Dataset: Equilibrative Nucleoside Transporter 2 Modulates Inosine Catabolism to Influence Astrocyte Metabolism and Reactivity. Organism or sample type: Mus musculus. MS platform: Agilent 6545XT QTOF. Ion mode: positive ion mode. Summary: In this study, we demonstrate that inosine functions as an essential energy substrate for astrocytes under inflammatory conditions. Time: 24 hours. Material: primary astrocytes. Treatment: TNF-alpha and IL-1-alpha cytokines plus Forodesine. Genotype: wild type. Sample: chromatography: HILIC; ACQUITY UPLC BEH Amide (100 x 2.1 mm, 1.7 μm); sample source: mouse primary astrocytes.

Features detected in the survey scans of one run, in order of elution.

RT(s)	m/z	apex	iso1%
66	300.201	5.1e2	-
66	96.068	3.9e2	-
67	202.179	8.5e2	-
67	177.112	5.6e2	-
67	95.060	3.6e2	-
67	133.086	1.2e3	-
67	348.031	4.7e2	-
67	227.178	4.4e2	-
67	82.052	4.3e2	-
67	126.073	3.4e2	-
68	157.095	1.1e3	-
68	366.000	9.1e2	-
68	227.223	8.3e2	-
68	286.997	7.1e2	-
68	138.938	3.8e2	-
68	226.180	3.4e2	-
68	386.084	7.4e2	-
69	109.064	3.6e2	-
70	731.836	3.3e2	-
70	726.881	6.3e2	-
70	492.917	4.5e2	-
70	733.833	3.1e2	-
71	399.347	7.3e2	-
72	223.977	4.5e2	-
72	228.195	4.1e2	-
72	105.954	4.1e2	-
72	427.377	7.2e2	-
72	111.044	4.7e2	-
72	251.981	2.7e2	-
72	730.876	2.7e2	-
73	167.107	1.3e3	-
73	391.284	3.8e2	-
73	135.081	3.2e2	-
73	242.131	2.8e2	-
73	111.080	1.0e3	-
73	59.049	1.0e3	-
73	373.937	6.6e2	-
73	728.878	5.6e2	-
73	490.919	4.7e2	-
73	211.133	4.6e2	-
73	141.969	4.0e2	-
73	179.107	3.8e2	-
73	724.884	3.5e2	-
73	747.811	3.2e2	-
73	141.110	3.0e2	-
73	245.101	2.9e2	-
74	155.946	1.1e3	-
74	139.972	9.3e2	-
74	195.137	9.1e2	-
74	255.196	4.0e2	-
74	251.185	3.7e2	-
74	82.998	3.7e2	-
74	204.139	3.6e2	-
74	212.127	3.5e2	-
74	190.158	3.3e2	-
74	389.911	2.8e2	-
74	396.863	2.8e2	-
74	159.059	6.3e2	-
74	375.935	6.2e2	-
74	135.104	5.9e2	-
74	158.144	5.8e2	-
74	208.170	4.7e2	-
74	224.201	4.5e2	-
75	83.050	1.2e3	-
75	109.101	8.4e2	-
75	113.060	8.1e2	-
75	178.122	7.7e2	-
75	84.003	7.5e2	-
75	248.051	7.5e2	-
75	107.085	6.4e2	-
75	191.154	5.5e2	-
75	90.091	5.3e2	-
75	317.174	5.2e2	-
75	157.943	4.5e2	-
75	147.092	3.5e2	-
75	166.061	3.5e2	-
75	316.321	3.4e2	-
75	206.154	3.3e2	-
75	758.220	2.8e2	-
75	162.091	2.8e2	-
75	178.159	1.3e3	-
75	235.019	1.2e3	-
75	102.091	1.1e3	-
75	139.076	1.1e3	-
75	134.096	1.0e3	-
75	118.013	8.9e2	-
75	134.063	8.6e2	-
75	214.144	7.6e2	-
75	109.076	6.8e2	-
75	115.076	6.3e2	-
75	374.945	5.7e2	-
75	180.102	5.4e2	-
75	213.146	4.4e2	-
75	240.196	4.1e2	-
75	390.919	3.9e2	-
75	684.201	3.7e2	-
75	178.873	3.1e2	-
75	295.151	2.8e2	-
75	234.222	2.6e2	-
76	124.086	1.5e3	-
76	79.054	1.5e3	-
76	288.289	1.4e3	-
76	55.054	6.9e2	-
76	153.091	6.8e2	-
76	180.138	6.6e2	-
76	161.107	6.5e2	-
76	198.112	6.5e2	-
76	176.875	6.1e2	-
76	346.125	5.6e2	-
76	168.138	5.1e2	-
76	206.190	5.1e2	-
76	172.112	4.9e2	-
76	55.989	4.9e2	-
76	226.144	4.8e2	-
76	141.091	4.6e2	-
76	270.978	4.6e2	-
76	205.134	4.5e2	-
76	172.096	4.5e2	-
76	203.977	4.5e2	-
76	210.149	4.3e2	-
76	222.149	3.8e2	-
76	369.990	3.6e2	-
76	113.108	3.5e2	-
76	220.170	3.3e2	-
76	101.071	1.5e3	-
76	182.153	1.4e3	-
76	237.195	1.2e3	-
76	95.086	1.1e3	-
76	128.107	1.1e3	-
76	101.060	9.0e2	-
76	124.111	9.0e2	-
76	226.158	7.7e2	-
76	140.107	6.9e2	-
76	181.123	6.1e2	-
76	238.181	5.4e2	-
76	155.107	4.9e2	-
76	166.122	4.6e2	-
76	216.124	4.1e2	-
76	149.133	3.1e2	-
76	291.146	3.0e2	-
77	110.060	1.2e3	-
77	99.044	7.7e2	-
77	306.243	7.2e2	-
77	114.092	6.9e2	-
77	96.080	6.5e2	-
77	164.108	5.3e2	-
77	144.082	5.2e2	-
77	131.083	5.1e2	-
77	242.284	5.1e2	-
77	168.103	4.9e2	-
77	110.096	4.6e2	-
77	297.243	4.1e2	-
77	186.113	4.0e2	-
77	184.133	3.7e2	-
77	234.185	3.0e2	-
77	153.138	1.4e3	-
77	336.974	1.3e3	-
77	604.352	1.3e3	-
77	255.954	1.2e3	-
77	231.006	1.1e3	-
77	94.065	1.1e3	-
77	148.043	1.1e3	-
77	169.133	1.1e3	-
77	95.060	1.0e3	-
77	197.968	1.0e3	-
77	249.135	9.7e2	-
77	87.045	9.6e2	-
77	96.045	9.2e2	-
77	112.076	8.4e2	-
77	197.075	7.1e2	-
77	127.086	6.7e2	-
77	189.999	6.7e2	-
77	98.006	6.7e2	-
77	171.988	6.4e2	-
77	100.952	6.3e2	-
77	528.307	5.4e2	-
77	428.386	4.2e2	-
77	236.165	4.1e2	-
77	154.087	3.7e2	-
77	267.157	3.3e2	-
78	159.082	1.4e3	-
78	393.151	1.3e3	-
78	145.032	1.3e3	-
78	131.028	1.3e3	-
78	82.029	1.3e3	-
78	496.339	1.2e3	-
78	168.065	1.2e3	-
78	246.036	1.1e3	-
78	78.034	1.0e3	-
78	299.985	9.7e2	-
78	114.057	9.4e2	-
78	171.149	8.7e2	-
78	109.064	8.0e2	-
78	158.027	7.3e2	-
78	98.060	7.1e2	-
78	310.221	7.1e2	-
78	272.975	6.8e2	-
78	483.024	5.6e2	-
78	146.061	5.4e2	-
78	74.060	3.7e2	-
78	75.027	8.0e2	-
78	113.071	7.4e2	-
78	109.050	7.3e2	-
78	453.343	6.9e2	-
79	259.951	1.1e3	-
79	182.190	7.0e2	-
79	138.938	6.6e2	-
79	92.025	3.8e2	-
79	140.937	3.7e2	-
79	230.013	1.2e3	-
79	169.086	7.6e2	-
79	168.011	5.6e2	-
79	250.989	4.9e2	-
79	148.133	4.2e2	-
79	209.118	3.3e2	-
79	318.939	3.2e2	-
79	251.126	3.1e2	-
80	201.102	1.5e3	-
80	285.097	7.5e2	-
80	290.930	7.4e2	-
80	199.053	7.2e2	-
80	282.191	6.1e2	-
80	316.284	5.4e2	-
80	267.146	6.4e2	-
80	222.113	4.8e2	-
80	108.988	4.4e2	-
80	213.104	4.4e2	-
80	226.105	2.7e2	-
81	253.202	1.2e3	-
81	132.065	1.2e3	-
81	650.394	7.3e2	76
82	100.040	8.8e2	-
82	160.901	7.0e2	-
82	146.081	6.4e2	-
82	540.329	6.2e2	-
82	518.316	5.4e2	-
82	716.433	5.1e2	63
82	183.102	4.5e2	-
82	694.421	4.3e2	105
82	176.875	3.0e2	-
82	146.925	2.5e2	-
82	606.368	9.5e2	66
82	584.355	9.4e2	53
82	672.407	7.1e2	56
82	562.342	6.6e2	71
82	208.170	5.4e2	-
82	247.114	4.3e2	-
82	291.143	3.3e2	-
82	166.061	2.4e2	-
83	244.190	1.1e3	-
83	198.185	9.4e2	-
83	628.381	8.1e2	67
83	269.159	4.4e2	-
83	172.133	3.7e2	-
83	193.122	3.5e2	-
83	413.266	2.9e2	-
83	253.144	2.8e2	-
83	136.039	8.0e2	-
83	223.977	5.6e2	-
83	209.154	4.9e2	-
83	105.954	4.4e2	-
83	123.117	3.5e2	-
83	186.112	3.3e2	-
84	206.102	7.6e2	-
84	152.107	3.0e2	-
84	203.139	2.7e2	-
84	314.268	6.3e2	-
84	391.284	4.7e2	-
84	137.097	4.1e2	-
84	251.982	3.2e2	-
84	202.106	3.1e2	-
85	128.070	7.5e2	-
85	144.065	5.2e2	-
85	115.087	3.2e2	-
85	444.403	2.9e2	-
85	269.137	2.6e2	-
85	97.065	1.1e3	-
85	245.186	4.5e2	-
85	88.076	4.3e2	-
85	137.069	2.6e2	-
86	225.132	6.5e2	-
86	102.012	4.0e2	-
86	288.217	3.9e2	-
86	203.049	3.4e2	-
86	227.127	3.4e2	-
86	180.102	3.2e2	-
86	113.071	2.9e2	-
86	276.977	2.4e2	-
87	74.060	1.1e3	-
87	421.328	6.3e2	-
87	94.065	4.3e2	-
87	118.122	3.6e2	-
87	271.074	3.6e2	-
87	308.139	4.1e2	-
87	447.343	3.8e2	-
87	157.086	3.0e2	-
87	77.017	2.5e2	-
88	235.119	6.4e2	-
88	155.071	4.4e2	-
88	461.134	4.0e2	-
88	141.065	3.1e2	-
88	283.949	1.3e3	-
88	212.165	8.6e2	-
88	383.990	6.8e2	-
88	252.157	6.1e2	-
89	104.071	1.1e3	-
89	111.044	4.6e2	-
89	228.194	3.2e2	-
89	251.126	2.7e2	-
89	239.127	2.5e2	-
89	134.081	8.1e2	-
89	336.974	5.9e2	-
89	370.013	3.8e2	-
90	263.013	7.4e2	-
90	413.265	3.3e2	-
90	241.030	5.9e2	-
90	363.161	3.6e2	-
90	199.191	3.0e2	-
91	300.968	1.3e3	-
91	120.056	3.7e2	-
91	215.978	2.7e2	-
91	184.179	3.0e2	-
92	306.977	4.8e2	-
92	129.023	9.8e2	-
93	449.358	3.4e2	-
94	213.032	1.1e3	-
94	341.280	3.4e2	-
95	99.055	3.8e2	-
95	208.100	2.9e2	-
95	195.137	3.5e2	-
95	413.265	3.2e2	-
95	81.913	3.2e2	-
96	98.060	4.7e2	-
96	84.045	1.2e3	-
96	168.065	8.9e2	-
96	85.910	4.5e2	-
99	80.050	9.0e2	-
99	198.148	4.0e2	-
99	152.107	2.8e2	-
99	144.085	9.5e2	-
99	130.086	7.6e2	-
99	108.080	4.2e2	-
99	149.096	3.6e2	-
100	82.998	3.0e2	-
100	149.082	4.1e2	-
101	94.041	1.5e3	-
101	211.134	3.2e2	-
101	124.076	6.5e2	-
101	82.040	3.9e2	-
101	73.085	3.4e2	-
101	180.102	3.0e2	-
101	169.133	2.9e2	-
103	55.054	3.5e2	-
103	105.954	4.8e2	-
103	110.059	4.2e2	-
103	170.118	3.1e2	-
104	137.096	4.3e2	-
104	148.097	2.8e2	-
104	86.096	1.4e3	-
104	235.020	5.8e2	-
104	227.127	2.6e2	-
105	200.037	7.4e2	-
105	234.917	3.5e2	-
105	88.076	3.0e2	-
105	89.059	2.6e2	-
105	223.977	7.0e2	-
105	197.103	3.4e2	-
105	181.059	3.2e2	-
106	96.081	4.7e2	-
106	185.127	2.7e2	-
106	241.002	3.9e2	-
106	250.891	3.7e2	-
107	132.102	5.1e2	-
107	181.124	3.3e2	-
107	448.011	1.1e3	-
108	103.955	1.3e3	-
108	93.070	6.8e2	-
108	96.045	4.2e2	-
108	95.025	3.3e2	-
109	86.071	5.6e2	-
109	370.106	4.2e2	-
109	248.063	3.6e2	-
109	339.141	3.8e2	-
110	100.076	5.2e2	-
110	100.113	6.2e2	-
110	70.065	5.3e2	-
110	198.196	5.2e2	-
110	124.025	4.7e2	-
110	251.982	3.7e2	-
110	247.074	3.2e2	-
111	110.096	5.4e2	-
111	112.076	5.0e2	-
111	155.070	4.8e2	-
111	175.001	4.3e2	-
111	104.071	1.1e3	-
111	244.011	8.4e2	-
111	196.144	6.5e2	-
111	83.085	6.3e2	-
111	85.028	3.6e2	-
111	184.180	2.5e2	-
